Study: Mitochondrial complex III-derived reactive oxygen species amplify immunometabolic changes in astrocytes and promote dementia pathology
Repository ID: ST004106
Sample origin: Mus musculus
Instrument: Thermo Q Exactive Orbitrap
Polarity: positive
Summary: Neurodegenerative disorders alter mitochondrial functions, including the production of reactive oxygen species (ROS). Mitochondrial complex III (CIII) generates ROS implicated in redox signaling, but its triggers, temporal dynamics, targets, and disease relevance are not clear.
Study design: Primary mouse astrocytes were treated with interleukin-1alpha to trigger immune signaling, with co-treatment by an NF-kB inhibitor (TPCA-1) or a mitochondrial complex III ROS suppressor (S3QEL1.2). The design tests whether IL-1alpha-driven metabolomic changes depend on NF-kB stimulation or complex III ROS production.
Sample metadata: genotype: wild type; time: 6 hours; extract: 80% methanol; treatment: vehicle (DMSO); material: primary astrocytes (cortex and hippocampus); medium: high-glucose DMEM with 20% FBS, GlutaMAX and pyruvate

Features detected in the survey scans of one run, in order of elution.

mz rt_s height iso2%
184.030 230 5.0e4 -
128.953 235 2.0e5 -
245.099 235 1.5e5 -
126.066 235 1.2e5 -
188.091 235 6.7e4 -
79.029 236 2.1e5 -
223.117 236 7.7e4 -
182.033 238 1.1e5 -
80.948 238 6.8e4 -
258.170 242 5.0e4 -
134.060 243 2.9e5 -
302.196 243 8.8e4 -
170.072 243 7.1e4 -
108.068 243 6.7e4 -
164.017 243 5.9e4 -
170.072 244 8.4e4 -
79.029 245 2.2e5 -
151.071 245 4.8e4 -
202.216 247 4.3e4 -
124.076 248 1.2e5 -
134.060 249 5.0e5 -
196.077 249 6.4e4 -
223.009 249 4.1e4 -
153.078 251 1.8e5 -
171.078 251 7.8e4 -
202.086 251 4.0e4 -
214.088 252 1.2e5 -
120.055 252 6.3e4 -
154.086 253 8.8e4 -
84.057 258 4.6e4 -
304.211 260 1.3e5 -
440.053 260 4.5e4 -
415.001 261 4.2e4 -
148.097 265 3.4e5 -
272.185 265 1.6e5 -
590.463 265 1.1e5 -
231.124 265 5.6e4 -
399.027 266 2.1e5 -
460.088 266 5.6e4 -
459.035 266 5.2e4 -
159.076 267 2.0e5 -
176.105 267 6.0e4 -
478.079 267 5.6e4 -
500.062 267 5.2e4 -
459.085 270 1.4e5 -
84.057 270 4.1e4 -
100.039 271 4.9e4 -
174.149 271 3.9e4 -
168.065 273 4.7e4 -
142.086 276 6.0e4 -
153.090 279 5.5e4 -
374.170 280 1.1e5 -
206.117 282 4.1e4 -
118.122 288 7.1e4 -
266.138 291 5.4e4 -
244.154 292 1.7e5 -
240.102 296 6.0e4 -
175.030 298 5.9e4 -
151.061 299 9.9e4 -
283.103 299 5.8e4 -
248.169 300 9.5e4 -
209.052 300 5.0e4 -
150.112 302 1.0e5 -
111.092 302 6.2e4 -
123.092 304 5.5e4 -
160.133 309 3.5e5 -
176.037 311 4.2e4 -
251.077 315 3.3e5 -
273.059 315 1.4e5 -
224.029 315 4.9e4 -
137.046 316 2.8e5 -
309.130 317 4.0e4 -
84.057 317 3.9e4 -
325.064 319 5.1e4 -
284.087 319 4.6e4 -
183.076 328 2.3e5 -
222.085 328 1.5e5 -
165.043 328 5.4e4 -
200.103 329 3.7e5 -
190.050 329 6.3e4 -
276.180 336 3.2e5 -
115.086 336 1.1e5 -
236.095 336 9.5e4 -
114.061 337 9.7e4 -
104.992 340 1.3e5 -
286.996 340 5.3e4 -
114.062 342 2.3e5 -
114.069 342 2.3e5 62
249.107 344 9.6e4 -
278.059 344 8.6e4 -
255.093 344 6.0e4 -
170.117 344 5.3e4 -
152.022 345 2.1e5 -
177.074 345 2.0e5 -
237.083 345 1.2e5 18
231.145 345 7.6e4 -
228.122 345 7.3e4 -
330.165 345 6.1e4 -
155.093 345 3.9e4 -
326.207 345 3.9e4 -
115.063 346 4.4e5 -
116.082 346 8.2e4 -
165.045 346 7.9e4 -
148.042 346 7.1e4 -
166.072 347 7.6e4 -
114.056 347 4.1e4 -
197.128 349 1.2e5 -
192.102 350 5.1e4 -
84.057 351 4.0e4 -
313.000 353 8.1e4 -
165.044 354 7.0e4 -
118.082 354 4.6e4 -
181.031 355 1.2e5 -
264.017 355 1.0e5 -
210.079 355 7.5e4 -
222.007 355 5.4e4 -
281.031 355 4.8e4 -
226.021 355 4.0e4 -
218.130 356 7.5e4 -
288.030 356 6.9e4 -
262.977 356 5.7e4 -
268.132 356 4.8e4 -
206.067 356 4.6e4 -
225.020 358 1.5e5 -
308.007 358 7.8e4 -
432.008 358 6.3e4 46
347.004 358 5.9e4 -
308.025 358 4.9e4 -
329.006 359 1.4e5 -
348.038 359 9.8e4 -
240.120 359 7.1e4 -
311.020 359 6.2e4 -
269.010 359 6.0e4 -
247.053 359 4.8e4 -
227.018 359 4.2e4 -
208.025 360 9.6e4 -
248.004 360 6.2e4 -
307.029 360 4.8e4 -
219.136 360 4.4e4 -
329.989 360 4.4e4 -
372.000 360 4.2e4 -
223.041 362 2.6e5 30
330.973 362 8.9e4 32
183.028 362 4.9e4 -
216.170 363 4.7e5 -
226.082 364 4.4e4 -
247.004 365 4.6e5 -
267.031 365 6.1e4 -
241.154 367 2.3e5 -
306.028 367 1.6e5 -
146.019 367 6.1e4 -
412.976 367 5.6e4 -
206.087 367 4.0e4 -
199.041 368 1.2e5 -
139.050 368 9.4e4 -
364.020 368 4.0e4 -
229.154 369 4.4e5 -
216.071 369 2.2e5 14
207.028 369 7.6e4 -
350.018 369 6.8e4 -
117.113 369 6.5e4 -
175.045 371 3.1e5 13
197.027 371 8.7e4 -
167.091 371 8.3e4 -
271.063 371 4.7e4 -
165.045 372 9.6e4 -
249.082 372 8.7e4 -
118.082 376 4.0e4 -
249.001 378 6.9e4 -
138.043 380 6.2e4 -
260.062 380 5.9e4 -
201.039 380 5.0e4 -
200.054 381 3.2e5 -
175.001 381 1.9e5 -
195.099 381 1.5e5 -
127.123 381 1.4e5 -
226.084 381 7.5e4 -
178.072 381 4.0e4 -
227.080 384 8.9e4 -
183.023 384 6.9e4 -
279.068 384 4.8e4 -
350.029 384 4.0e4 -
186.054 385 1.5e5 -
244.026 385 1.0e5 31
163.098 385 5.7e4 -
220.044 385 5.5e4 -
178.109 385 5.4e4 -
349.031 385 4.0e4 -
225.033 386 4.3e5 13
244.089 386 2.9e5 15
351.011 386 8.5e4 33
202.067 386 8.4e4 -
242.047 386 8.2e4 31
332.005 386 7.7e4 26
263.032 386 6.4e4 -
102.066 386 6.2e4 -
330.026 386 5.8e4 -
307.022 386 5.0e4 -
389.015 386 4.8e4 -
242.058 386 4.2e4 -
